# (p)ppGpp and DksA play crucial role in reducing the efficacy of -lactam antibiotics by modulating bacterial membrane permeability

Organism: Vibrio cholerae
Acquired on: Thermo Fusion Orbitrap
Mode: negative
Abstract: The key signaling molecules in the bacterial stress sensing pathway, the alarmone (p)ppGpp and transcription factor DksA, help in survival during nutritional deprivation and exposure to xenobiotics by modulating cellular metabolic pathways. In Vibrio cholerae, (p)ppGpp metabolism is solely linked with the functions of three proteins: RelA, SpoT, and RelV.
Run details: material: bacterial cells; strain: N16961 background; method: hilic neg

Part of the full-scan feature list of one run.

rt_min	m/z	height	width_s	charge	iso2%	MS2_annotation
1.29	742.5398	5.9e4	11	1	-
1.32	688.4924	4.8e6	11	1	8
1.32	452.2784	3.8e6	7	1	3	LPE 16:0, C21H44NO7P [M-H]-
1.32	450.2629	2.5e6	7	1	-	LPE 16:1, C21H42NO7P [M-H]-
1.32	662.4770	2.1e6	9	1	8	PE 30:0, C35H70NO8P [M-H]-
1.32	478.2940	1.4e6	7	1	3	LPE 18:1, C23H46NO7P [M-H]-
1.32	660.4613	7.3e5	9	1	-
1.32	424.2472	6.4e5	7	1	-
1.32	229.0289	2.8e5	7	-	-	C8H9N2O4S-
1.32	128.0174	1.4e5	7	-	-
1.32	634.4457	1.4e5	9	1	-	PE 28:0, C33H66NO8P [M-H]-
1.32	297.1345	1.3e5	7	-	-
1.32	357.1556	1.0e5	7	-	-
1.32	333.1112	1.0e5	5	-	-
1.32	211.0105	8.9e4	7	-	-
1.32	480.3098	7.4e4	7	1	-
1.32	171.0563	6.6e4	7	-	-
1.32	422.2317	6.3e4	7	-	-
1.32	362.2468	5.7e4	7	-	-
1.32	131.0712	5.6e4	7	-	-
1.32	409.2363	5.6e4	9	-	-
1.35	314.2088	6.7e4	9	-	-
1.35	786.4702	6.4e4	11	-	-
1.38	243.1715	2.8e5	11	1	-	C12H23N2O3-
1.38	149.0277	5.7e4	11	-	-
1.38	762.4252	5.4e4	7	1	29
1.41	87.0086	1.8e5	12	1	-
1.41	374.2219	1.2e5	11	1	32
1.41	217.0031	1.1e5	16	1	-
1.41	127.0011	8.0e4	18	-	-
1.41	487.3059	7.8e4	11	1	28
1.41	176.0386	5.6e4	12	-	-
1.44	142.9751	3.1e5	16	1	7
1.44	141.0168	3.0e5	25	1	-
1.44	158.9889	7.9e4	27	-	-
1.44	137.0243	5.1e4	12	-	-
1.44	143.9155	5.1e4	9	-	-
1.47	138.0195	3.5e5	50	-	-
1.47	147.0661	2.8e5	11	1	-	C6H11O4-
1.47	128.9594	7.6e4	14	-	-
1.47	354.1421	7.0e4	12	1	-
1.50	118.9306	6.4e4	11	-	-
1.50	138.0559	5.3e4	12	-	-
1.53	116.9284	3.5e5	18	-	-
1.53	257.8193	2.1e5	7	-	-
1.53	255.8222	2.0e5	9	-	-
1.53	125.0355	1.9e5	12	1	-
1.53	259.8163	6.9e4	7	-	-
1.56	197.8079	2.7e5	7	-	-
1.56	195.8108	2.0e5	7	-	-
1.56	332.6970	1.5e5	9	-	-
1.56	199.8050	1.4e5	7	-	-
1.56	153.8685	1.4e5	9	-	-
1.56	258.7643	1.3e5	11	-	-
1.56	334.6942	1.1e5	9	-	-
1.56	155.8655	9.9e4	9	-	-
1.56	256.7672	9.4e4	9	-	-
1.56	330.6999	7.6e4	9	-	-
1.56	260.7615	7.0e4	11	-	-
1.56	408.6269	5.7e4	9	-	-
1.56	316.7230	5.6e4	9	-	-
1.56	406.6296	5.6e4	9	-	-
1.56	482.5595	5.5e4	9	-	-
1.56	480.5623	5.0e4	9	-	-
1.59	134.8945	1.5e6	16	-	-
1.59	136.8915	4.6e5	16	-	-
1.59	293.0548	3.4e5	14	1	33
1.59	160.8419	2.7e5	14	-	-
1.59	162.8390	2.6e5	14	-	-
1.59	92.9278	1.8e5	20	-	-
1.59	135.8946	1.6e5	16	1	33
1.59	330.0977	1.5e5	20	1	32
1.59	277.0598	1.3e5	12	1	32
1.59	94.9249	1.2e5	20	-	-
1.59	194.9059	1.1e5	7	-	-
1.59	162.8422	1.1e5	11	-	-
1.59	164.8394	1.1e5	11	-	-
1.59	182.8345	9.9e4	11	-	-
1.59	220.9711	9.3e4	14	-	-
1.59	115.9205	9.2e4	18	-	-
1.59	184.8315	8.3e4	11	-	-
1.59	164.8360	8.1e4	14	-	-
1.59	132.9001	7.7e4	12	-	-
1.62	309.0842	3.1e5	14	1	-	C12H13N4O6-
1.62	345.0609	9.6e4	12	1	27	C12H14ClN4O6-
1.65	108.9018	8.8e5	21	-	-
1.65	110.8988	5.9e5	21	-	-
1.65	112.8958	1.1e5	37	-	-
1.65	158.9390	9.9e4	18	-	-
1.68	110.8996	5.0e4	21	-	-
1.74	165.0192	9.6e4	11	-	-
1.74	166.0509	5.1e4	14	-	-	C8H8NO3-
1.76	111.0198	2.9e6	14	1	-
1.76	137.0355	1.1e5	23	1	-	C6H5N2O2-
1.79	449.1739	8.8e4	12	1	36
1.79	410.2219	5.5e4	28	-	-
1.82	122.0245	2.9e5	9	-	-
1.82	72.9429	2.0e5	11	-	-
1.82	140.9757	1.9e5	11	-	-
1.82	195.9761	1.0e5	11	-	-
1.82	308.2364	7.9e4	18	1	40
1.88	365.2466	1.1e5	30	-	-
1.91	694.0018	5.0e4	16	-	-
1.94	142.9728	3.2e5	16	-	-
1.94	140.9757	3.2e5	9	-	-
1.94	70.9459	3.1e5	18	-	-
1.94	72.9429	2.5e5	11	-	-
1.94	195.9761	1.7e5	9	-	-
1.94	87.9724	1.5e5	16	-	-
1.94	193.9791	1.4e5	16	-	-
1.94	838.0067	1.3e5	16	1	43
1.94	123.9491	1.2e5	16	-	-
1.94	125.9462	1.1e5	16	-	-
1.94	144.9698	1.0e5	16	-	-
1.94	89.9695	9.7e4	16	-	-
1.94	197.9732	8.4e4	18	-	-
1.94	836.0098	8.3e4	18	1	-
1.94	462.9897	7.5e4	16	1	57
1.94	694.6674	6.4e4	14	-	-
1.94	838.6724	6.0e4	18	3	-
1.94	836.6756	5.8e4	14	3	-
1.94	695.9989	5.6e4	16	-	-
1.94	329.4830	5.6e4	11	-	-
1.94	409.9865	5.5e4	14	-	-
1.94	695.3333	5.3e4	16	1	48
1.94	498.9909	5.0e4	14	-	-
1.97	80.9747	5.6e4	20	-	-
2.03	478.2941	1.1e5	11	1	-	LPE 18:1, C23H46NO7P [M-H]-
2.03	117.0192	5.6e4	21	-	-
2.06	108.9018	8.0e5	16	-	-
2.06	110.8988	5.5e5	16	-	-
2.06	190.0179	1.1e5	9	-	-
2.06	190.0370	7.3e4	18	-	-
2.09	134.8945	8.6e5	20	-	-
2.09	293.0548	3.7e5	12	1	31
2.09	227.2017	2.8e5	105	-	-	C14H27O2-
2.09	452.2784	2.6e5	11	1	-	LPE 16:0, C21H44NO7P [M-H]-
2.09	298.0700	2.3e5	14	1	33
2.09	263.0442	2.3e5	11	1	33
2.09	229.1558	2.0e5	9	1	-	C11H21N2O3-
2.09	182.8345	9.4e4	9	-	-
2.09	162.8422	9.3e4	9	-	-
2.09	184.8315	8.8e4	11	-	-
2.09	164.8394	8.8e4	11	-	-
2.09	194.9059	6.3e4	9	-	-
2.12	101.0242	1.2e6	11	1	1	C4H5O3-
2.12	450.2628	1.9e5	14	1	-	LPE 16:1, C21H42NO7P [M-H]-
2.12	258.7643	1.3e5	16	-	-
2.12	332.6970	1.3e5	16	-	-
2.12	334.6942	1.1e5	16	-	-
2.12	256.7672	9.0e4	18	-	-
2.12	329.1104	8.2e4	21	1	-
2.12	260.7615	7.5e4	16	-	-
2.12	330.6998	7.2e4	18	-	-
2.12	316.7230	5.4e4	16	-	-
2.12	482.5594	5.4e4	14	-	-
2.12	408.6268	5.1e4	12	-	-
2.12	406.6296	5.0e4	14	-	-
2.15	122.0246	7.3e6	11	1	-
2.15	116.9284	2.4e5	16	-	-
2.15	195.9573	1.6e5	9	-	-
2.15	220.0018	6.8e4	9	1	-
2.15	205.9861	5.5e4	11	-	-
2.15	199.8050	5.2e4	39	-	-
2.15	197.9543	5.1e4	9	-	-
2.18	257.0435	3.2e5	18	1	32
2.18	133.0505	2.1e5	16	1	-
2.18	197.8079	1.2e5	28	-	-
2.18	195.8108	9.3e4	28	-	-
2.18	283.0128	7.5e4	7	-	-
2.18	284.8635	5.2e4	9	-	-
2.18	282.8664	5.0e4	9	-	-
2.18	153.8685	5.0e4	16	-	-
2.21	360.0718	8.9e4	14	1	35	C12H15ClN5O6-
2.21	374.0187	5.2e4	12	-	-
2.21	257.0780	5.2e4	21	-	-
2.24	324.0951	2.3e5	44	-	-	C12H14N5O6-
2.24	257.8193	7.6e4	18	-	-
2.24	255.8222	6.6e4	28	-	-
2.27	145.0505	1.6e6	12	1	1	C6H9O4-
2.27	127.0399	7.9e4	14	-	-
2.30	155.0097	1.9e6	11	1	1	C5H3N2O4-
2.30	111.0198	1.2e6	12	1	-
2.30	348.9830	7.4e4	7	-	-
2.30	430.1105	6.6e4	11	1	-
2.30	333.0091	5.0e4	7	-	-
2.33	399.0795	7.3e5	9	1	2
2.33	208.9638	1.1e5	30	1	-
2.33	282.8964	1.1e5	28	-	-
2.33	171.0078	1.1e5	28	-	-
2.33	284.8936	8.3e4	28	-	-
2.33	320.8703	5.7e4	28	-	-
2.33	318.8732	5.5e4	28	-	-
2.36	135.0311	3.4e6	30	1	-	C5H3N4O-
2.36	151.0611	6.2e4	23	-	-
2.42	89.0242	1.8e6	12	1	1
2.42	162.9569	7.2e4	12	-	-
2.45	333.0941	5.4e5	14	1	2	C12H17N2O9-
2.45	158.9889	5.8e4	66	-	-
2.48	303.0835	3.3e5	30	-	-
2.48	134.0471	1.9e5	28	1	-	C5H4N5-
2.51	341.0394	5.3e4	30	-	-
2.53	279.0391	4.7e6	30	-	-
2.53	306.0580	2.8e5	28	-	-
2.62	274.0935	3.2e6	18	1	1	C11H16NO7-
2.62	310.0700	3.0e5	20	1	34	C11H17ClNO7-
2.62	549.1939	2.0e5	11	1	6	C22H33N2O14-
2.62	348.0259	8.8e4	16	1	37
2.62	337.0890	8.4e4	20	1	-
2.62	327.0238	6.9e4	25	1	10
2.62	128.9594	6.4e4	37	-	-
2.65	289.0678	3.6e5	27	1	-
2.65	518.1629	3.2e5	16	1	4
2.65	312.0951	8.6e4	30	1	-
2.68	243.0624	3.3e6	28	1	-
2.68	281.0361	1.6e6	30	1	-
2.68	280.0424	4.9e5	27	1	32
2.68	379.1009	6.8e4	28	-	-
2.71	316.9949	6.0e4	27	-	-
2.77	152.9957	6.7e5	5	-	-
2.77	218.1035	6.5e5	7	1	-
2.77	300.1818	5.4e5	7	1	-	C15H26NO5-
2.77	231.1351	4.2e5	7	-	-	C10H19N2O4-
2.77	160.0614	1.9e5	7	-	-	C6H11NO4 [M-H]-
2.77	372.1050	1.5e5	5	-	-	C14H18N3O9-
2.77	254.0803	7.8e4	7	-	-
2.77	302.1723	5.9e4	7	-	-
2.80	128.0352	3.4e6	7	1	-	C5H6NO3-
2.80	177.0404	1.4e6	9	1	1
2.80	185.0220	7.3e5	7	1	-	C4H10O6P-
2.80	137.0355	6.5e5	7	-	-	C6H5N2O2-
2.80	283.0686	6.3e5	7	1	-
2.80	146.0457	4.7e5	7	-	-
2.80	217.1194	2.9e5	7	-	-	C9H17N2O4-
2.80	258.1461	2.8e5	7	-	-	C11H20N3O4-
2.80	87.0086	2.4e5	11	-	-
2.80	421.1102	2.4e5	9	1	-
2.80	288.1566	1.8e5	7	1	-	C12H22N3O5-
2.80	131.0348	1.6e5	14	1	-
2.80	359.1250	1.5e5	7	-	-
2.80	244.1304	1.4e5	9	1	-	C10H18N3O4-
2.80	187.0975	1.4e5	7	-	-
2.80	211.0014	1.3e5	9	-	-	C5H8O7P-
2.80	274.1411	1.1e5	7	-	-	C11H20N3O5-
2.80	187.1088	1.1e5	9	-	-
2.80	200.0565	1.0e5	11	-	-
2.80	201.1245	9.0e4	7	-	-
2.80	75.0086	8.8e4	9	-	-
2.80	93.0456	8.7e4	7	-	-
2.80	343.1989	7.8e4	7	-	-
2.80	201.9679	7.7e4	5	-	-
2.80	359.1939	7.1e4	5	-	-
2.80	187.0724	6.8e4	5	-	-
2.80	116.0352	6.7e4	7	-	-
2.80	298.1774	6.3e4	9	-	-
2.80	329.1832	6.2e4	7	-	-
2.80	161.0454	5.6e4	11	-	-
2.80	171.0298	5.6e4	7	-	-
2.80	318.1672	5.4e4	7	-	-
2.83	215.0674	3.4e5	7	-	-
2.83	326.1107	3.0e5	27	1	-
2.83	105.0192	2.6e5	11	1	-	C3H5O4-
2.83	227.1402	2.3e5	11	1	-	C11H19N2O3-
2.83	358.1985	7.7e4	23	1	-
2.83	243.0277	6.8e4	9	-	-
2.83	159.0298	6.8e4	9	-	-
2.83	315.1676	5.9e4	7	-	-
2.83	372.2141	5.0e4	12	1	-
2.83	129.0192	5.0e4	11	-	-
2.86	302.0663	4.1e5	9	1	34
2.86	237.0916	1.6e5	11	1	4
2.86	266.0897	1.0e5	25	1	-	C10H12N5O4-
2.86	216.0514	9.0e4	11	-	-
2.86	165.0193	6.6e4	11	-	-
2.86	173.0819	6.4e4	9	-	-
2.86	163.0400	5.0e4	9	-	-
2.89	251.0787	3.6e5	12	1	-
2.89	149.0454	1.0e5	20	1	-
2.92	165.0767	1.3e5	16	1	-
2.92	96.9696	6.3e4	21	-	-
2.92	311.1688	6.2e4	50	1	-
2.95	117.0192	1.4e6	11	1	-
2.95	73.0293	1.4e5	11	-	-
2.95	179.0560	1.3e5	20	1	-
2.95	450.3591	1.2e5	7	-	-
2.98	422.3278	5.2e5	7	-	-
2.98	110.0358	1.6e5	25	-	-
3.07	267.0737	1.2e7	46	1	1
3.07	535.1544	4.1e5	12	1	4	C20H23N8O10-
3.07	571.1311	2.9e5	12	1	29	C20H24ClN8O10-
3.07	365.0506	2.5e5	46	1	8
3.07	268.0709	1.5e5	46	1	-
3.07	683.0197	5.4e4	44	1	70
3.10	341.0062	3.1e5	50	1	35
3.10	573.1104	1.9e5	16	1	6
3.10	609.0873	8.5e4	44	1	39
3.10	376.9829	6.3e4	51	-	-
3.10	645.0638	5.9e4	43	1	78
3.10	647.0430	5.6e4	44	-	-
3.16	121.0293	7.9e4	28	-	-
3.18	293.0660	6.5e4	30	1	30
3.24	416.9361	6.7e4	48	-	-
3.30	414.9388	8.3e4	48	-	-
3.45	279.0390	1.4e5	7	-	-
3.51	304.0536	1.6e5	46	-	-
3.54	330.0693	1.7e5	44	1	-	C10H12N5O8-
3.57	351.0350	1.7e5	46	-	-
3.60	303.0503	1.5e6	46	-	-	C10H12ClN4O5-
3.60	305.0473	4.7e5	46	1	1
3.66	513.1241	5.5e4	16	1	-
3.84	150.0420	7.8e5	32	1	-	guanine, C5H5N5O [M-H]-
3.84	128.9594	7.5e4	46	-	-
3.92	300.1818	8.9e4	12	1	-
3.95	266.0897	9.4e4	39	-	-	C10H12N5O4-
4.01	318.9759	2.0e5	35	1	41
4.04	245.0433	3.6e6	41	1	2	C6H14O8P-
4.04	137.0355	7.7e4	12	-	-
4.04	121.0293	7.6e4	85	-	-
4.04	529.0498	5.0e4	32	1	-
4.07	468.8383	5.2e4	34	1	-
4.10	392.9085	7.3e4	32	1	86
4.13	144.1109	6.4e4	238	-	-
4.16	269.0547	1.7e5	35	1	33	C8H14ClN2O6-
4.25	242.0784	8.0e4	35	1	-
4.28	138.0195	4.1e5	238	-	-
4.40	108.9018	2.6e5	58	-	-
4.40	283.0783	2.1e5	48	1	3
4.40	110.8988	1.6e5	60	-	-
4.40	92.9278	7.6e4	41	-	-
4.40	118.9306	6.7e4	66	-	-
4.40	258.7643	6.6e4	44	-	-
4.40	332.6970	6.4e4	44	-	-
4.43	243.0624	8.9e4	34	1	-
4.43	128.9594	7.6e4	50	-	-
4.51	128.0352	2.7e5	11	1	-
4.66	256.0595	2.5e6	53	1	33	C8H15ClNO6-
4.66	164.0716	6.8e5	32	1	-	C9H11NO2 [M-H]-
4.66	467.9235	6.7e4	34	-	-
4.66	141.0556	6.7e4	41	-	-
4.66	465.9264	6.3e4	34	-	-
4.66	97.0657	6.2e4	41	-	-
4.69	220.0827	1.0e5	43	1	-	C8H14NO6-
4.69	280.1040	6.6e4	53	1	-	C10H18NO8-
4.78	130.0872	1.8e6	34	1	-
4.78	185.0455	1.1e5	39	1	-
4.81	215.0328	4.2e5	32	1	32
4.81	117.0192	2.1e5	12	1	-	C4H5O4-
4.81	179.0560	8.0e4	32	-	-	C6H11O6-
4.81	279.0392	7.9e4	7	-	-
4.90	356.0171	1.8e5	32	1	37
4.90	380.0616	1.6e5	30	1	8	C10H15N5O9P-
4.90	366.0459	1.4e5	32	1	-
4.93	282.0846	5.4e6	30	1	1
4.93	565.1763	9.0e4	27	1	-	C20H25N10O10-
4.93	145.0505	6.1e4	25	-	-	C6H9O4-
4.96	318.0612	6.8e5	34	1	32
4.96	601.1530	6.6e5	30	1	31	C20H26ClN10O10-
4.96	283.0819	6.5e4	23	-	-
4.99	261.0552	2.5e5	14	1	5	C9H13N2O5S-
4.99	237.0617	1.5e5	55	1	-	C8H13O8-
4.99	391.9938	1.1e5	34	1	70
4.99	195.8108	7.8e4	50	-	-
5.02	164.8360	5.6e4	34	-	-
5.11	121.0293	7.1e4	101	-	-
5.17	115.0035	5.3e5	18	1	-
5.17	197.8079	1.1e5	45	-	-
5.17	255.8223	5.5e4	27	-	-
5.17	332.6970	5.1e4	27	-	-
5.20	160.8419	2.2e5	34	-	-
5.20	162.8390	2.1e5	36	1	-
5.20	92.9278	8.6e4	29	-	-
5.20	257.8193	6.1e4	21	-	-
5.20	94.9249	5.8e4	27	-	-
5.20	199.8050	5.7e4	45	-	-
5.26	128.9594	7.1e4	34	-	-
5.32	148.0436	2.7e5	18	1	-
5.32	181.0717	9.8e4	9	1	-	C6H14O6 [M-H]-
5.35	128.9594	6.8e4	30	-	-
5.37	217.0484	2.0e5	16	1	32
5.37	117.0192	9.1e4	12	-	-	C4H5O4-
5.37	96.9696	5.3e4	43	-	-
5.46	215.0328	1.2e6	19	1	32
5.49	147.0298	1.4e5	16	-	-	C5H7O5-
5.49	202.9874	5.3e4	50	-	-
5.52	116.0715	7.0e5	16	1	-
5.52	179.0561	2.3e5	18	1	-
5.52	101.0242	8.1e4	27	1	-	C4H5O3-
5.52	161.0454	5.1e4	18	-	-
5.58	180.0666	3.8e5	16	1	-	C9H10NO3-
5.58	174.0407	1.1e5	11	1	-
5.61	89.0242	9.8e4	85	1	-
5.61	157.9941	5.1e4	156	-	-
5.64	245.0433	1.3e6	9	1	2	C6H14O8P-
5.64	114.0559	1.4e5	12	1	-
5.64	197.8079	6.5e4	18	-	-
5.64	318.9759	5.4e4	9	-	-
5.73	142.9751	3.5e5	62	1	8
5.73	217.0031	2.4e5	48	1	-
5.73	257.0781	7.0e4	9	-	-	C10H13N2O6-
5.76	127.0011	1.1e5	57	-	-
